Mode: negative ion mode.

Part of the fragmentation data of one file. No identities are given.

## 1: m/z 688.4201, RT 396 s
strong (>30%): 688.420
medium (5-30%): 271.228

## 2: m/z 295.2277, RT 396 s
strong (>30%): 295.228

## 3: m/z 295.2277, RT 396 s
strong (>30%): 295.228

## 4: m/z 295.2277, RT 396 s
strong (>30%): 295.228
weak (<5%): 155.144

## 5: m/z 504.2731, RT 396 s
strong (>30%): 504.273

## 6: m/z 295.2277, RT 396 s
strong (>30%): 295.228
medium (5-30%): 295.262

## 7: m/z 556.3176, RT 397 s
strong (>30%): 556.318

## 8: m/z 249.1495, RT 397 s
strong (>30%): 249.150

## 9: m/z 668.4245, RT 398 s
strong (>30%): 622.419

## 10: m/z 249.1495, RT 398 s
strong (>30%): 249.150
medium (5-30%): 205.160

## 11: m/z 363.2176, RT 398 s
strong (>30%): 363.218

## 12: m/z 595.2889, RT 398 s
strong (>30%): 595.289

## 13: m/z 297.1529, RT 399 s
strong (>30%): 297.153
medium (5-30%): 297.242

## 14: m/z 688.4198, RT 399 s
strong (>30%): 688.420

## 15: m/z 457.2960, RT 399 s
strong (>30%): 457.296

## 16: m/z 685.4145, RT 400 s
strong (>30%): 61.988
medium (5-30%): 685.415

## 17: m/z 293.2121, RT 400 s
strong (>30%): 293.212

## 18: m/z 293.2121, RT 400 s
strong (>30%): 96.960 293.213
medium (5-30%): 71.050

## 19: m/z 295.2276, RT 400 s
strong (>30%): 295.228
medium (5-30%): 59.013

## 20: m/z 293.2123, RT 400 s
strong (>30%): 293.212
medium (5-30%): 71.050

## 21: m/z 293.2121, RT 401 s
strong (>30%): 96.960 293.213
medium (5-30%): 71.050

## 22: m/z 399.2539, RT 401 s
strong (>30%): 399.254

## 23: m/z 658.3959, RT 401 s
strong (>30%): 658.396

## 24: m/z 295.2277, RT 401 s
strong (>30%): 59.013 295.228

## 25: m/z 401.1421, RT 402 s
strong (>30%): 365.166

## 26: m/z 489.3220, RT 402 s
strong (>30%): 489.282

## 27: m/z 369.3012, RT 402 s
strong (>30%): 369.301

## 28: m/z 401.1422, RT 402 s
strong (>30%): 369.301 401.142
medium (5-30%): 370.304

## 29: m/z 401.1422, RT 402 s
strong (>30%): 401.307

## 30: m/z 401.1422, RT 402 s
strong (>30%): 365.166

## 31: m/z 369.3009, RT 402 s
strong (>30%): 369.301
medium (5-30%): 59.013

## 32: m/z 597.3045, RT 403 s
strong (>30%): 597.305

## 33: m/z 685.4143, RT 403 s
strong (>30%): 61.988
medium (5-30%): 685.412

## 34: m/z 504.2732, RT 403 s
strong (>30%): 504.273

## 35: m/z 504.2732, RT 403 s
strong (>30%): 279.233 504.270
medium (5-30%): 152.996

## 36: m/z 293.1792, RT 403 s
strong (>30%): 96.960 293.180

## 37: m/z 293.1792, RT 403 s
strong (>30%): 96.960 293.179

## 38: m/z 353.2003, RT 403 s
strong (>30%): 353.200

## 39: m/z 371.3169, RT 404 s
strong (>30%): 371.317

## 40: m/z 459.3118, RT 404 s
strong (>30%): 459.316
medium (5-30%): 325.254 397.313 415.327 441.303

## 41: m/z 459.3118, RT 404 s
strong (>30%): 459.315

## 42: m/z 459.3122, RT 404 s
strong (>30%): 459.312

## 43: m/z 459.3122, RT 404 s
strong (>30%): 459.316
medium (5-30%): 59.014 441.304

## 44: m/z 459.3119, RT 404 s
strong (>30%): 459.317
medium (5-30%): 129.056 325.254 329.249 441.302

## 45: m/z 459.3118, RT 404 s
strong (>30%): 459.315
medium (5-30%): 73.029 129.056 325.254 329.249 441.301

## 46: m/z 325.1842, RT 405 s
strong (>30%): 325.184
weak (<5%): 152.996

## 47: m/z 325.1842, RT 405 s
strong (>30%): 325.184
medium (5-30%): 152.996

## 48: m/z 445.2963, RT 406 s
strong (>30%): 445.296
medium (5-30%): 307.228

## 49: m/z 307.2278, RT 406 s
strong (>30%): 307.228

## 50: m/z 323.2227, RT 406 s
strong (>30%): 323.223

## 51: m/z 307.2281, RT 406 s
strong (>30%): 307.228
medium (5-30%): 289.218

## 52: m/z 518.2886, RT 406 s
strong (>30%): 518.289

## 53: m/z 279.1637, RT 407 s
strong (>30%): 112.986 115.921 116.929 134.895
medium (5-30%): 99.926 117.929 136.892 174.956 195.811 197.808

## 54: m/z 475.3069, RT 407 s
strong (>30%): 475.309

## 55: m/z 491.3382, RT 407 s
strong (>30%): 491.297

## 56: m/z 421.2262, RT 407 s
strong (>30%): 80.965 421.226

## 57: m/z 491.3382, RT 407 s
strong (>30%): 491.296

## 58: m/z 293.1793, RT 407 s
strong (>30%): 293.179

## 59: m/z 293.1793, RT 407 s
strong (>30%): 293.179
medium (5-30%): 96.960

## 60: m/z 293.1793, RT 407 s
strong (>30%): 293.179
medium (5-30%): 96.960

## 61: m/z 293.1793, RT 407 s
strong (>30%): 293.179
medium (5-30%): 96.960

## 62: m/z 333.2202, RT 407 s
strong (>30%): 333.207

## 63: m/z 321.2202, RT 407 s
strong (>30%): 321.220

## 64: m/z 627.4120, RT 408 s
strong (>30%): 470.349
medium (5-30%): 471.352 627.412

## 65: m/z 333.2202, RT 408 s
strong (>30%): 333.220

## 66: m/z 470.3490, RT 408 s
strong (>30%): 470.349

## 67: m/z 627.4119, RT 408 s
strong (>30%): 627.414

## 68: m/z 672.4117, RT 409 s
strong (>30%): 341.220 636.435 672.413
medium (5-30%): 323.209 511.387

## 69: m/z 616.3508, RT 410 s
strong (>30%): 547.281 616.351
medium (5-30%): 340.204 358.214 401.220

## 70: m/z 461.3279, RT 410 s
strong (>30%): 461.333

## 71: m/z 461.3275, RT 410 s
strong (>30%): 461.327

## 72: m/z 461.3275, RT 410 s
strong (>30%): 461.330

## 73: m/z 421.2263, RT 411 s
strong (>30%): 80.965 421.227

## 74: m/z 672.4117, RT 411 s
strong (>30%): 672.412

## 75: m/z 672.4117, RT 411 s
strong (>30%): 341.220 636.435 672.413
medium (5-30%): 511.388

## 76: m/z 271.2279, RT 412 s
strong (>30%): 271.228

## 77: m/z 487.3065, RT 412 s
strong (>30%): 487.264

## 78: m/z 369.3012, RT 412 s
strong (>30%): 351.291 369.302

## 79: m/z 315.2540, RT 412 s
strong (>30%): 315.254

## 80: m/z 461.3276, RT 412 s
strong (>30%): 461.331

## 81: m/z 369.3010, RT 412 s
strong (>30%): 351.291 369.301

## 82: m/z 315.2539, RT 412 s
strong (>30%): 315.254
medium (5-30%): 251.238

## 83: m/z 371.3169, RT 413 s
strong (>30%): 371.317

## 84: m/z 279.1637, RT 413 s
strong (>30%): 279.164
medium (5-30%): 96.960

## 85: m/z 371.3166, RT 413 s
strong (>30%): 371.317
medium (5-30%): 59.014

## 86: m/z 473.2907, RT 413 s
strong (>30%): 473.291
medium (5-30%): 71.050

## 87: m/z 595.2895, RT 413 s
strong (>30%): 595.289

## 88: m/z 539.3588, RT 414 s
strong (>30%): 59.013 159.066 539.361

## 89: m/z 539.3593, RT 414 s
strong (>30%): 539.359

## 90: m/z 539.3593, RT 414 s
strong (>30%): 59.014 159.067 539.359
medium (5-30%): 275.238

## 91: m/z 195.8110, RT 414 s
strong (>30%): 160.842 195.811

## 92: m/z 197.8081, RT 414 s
strong (>30%): 162.839 197.808
medium (5-30%): 160.842

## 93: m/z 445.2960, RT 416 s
strong (>30%): 445.296
medium (5-30%): 441.301

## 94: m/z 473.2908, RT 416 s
strong (>30%): 473.291

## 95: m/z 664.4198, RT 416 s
strong (>30%): 664.420

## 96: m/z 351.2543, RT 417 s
strong (>30%): 351.254

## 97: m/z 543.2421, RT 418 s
strong (>30%): 427.286 543.242

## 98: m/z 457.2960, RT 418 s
strong (>30%): 457.296

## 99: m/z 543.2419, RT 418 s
strong (>30%): 115.921 543.242
medium (5-30%): 116.929 525.232

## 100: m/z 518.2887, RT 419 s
strong (>30%): 518.289
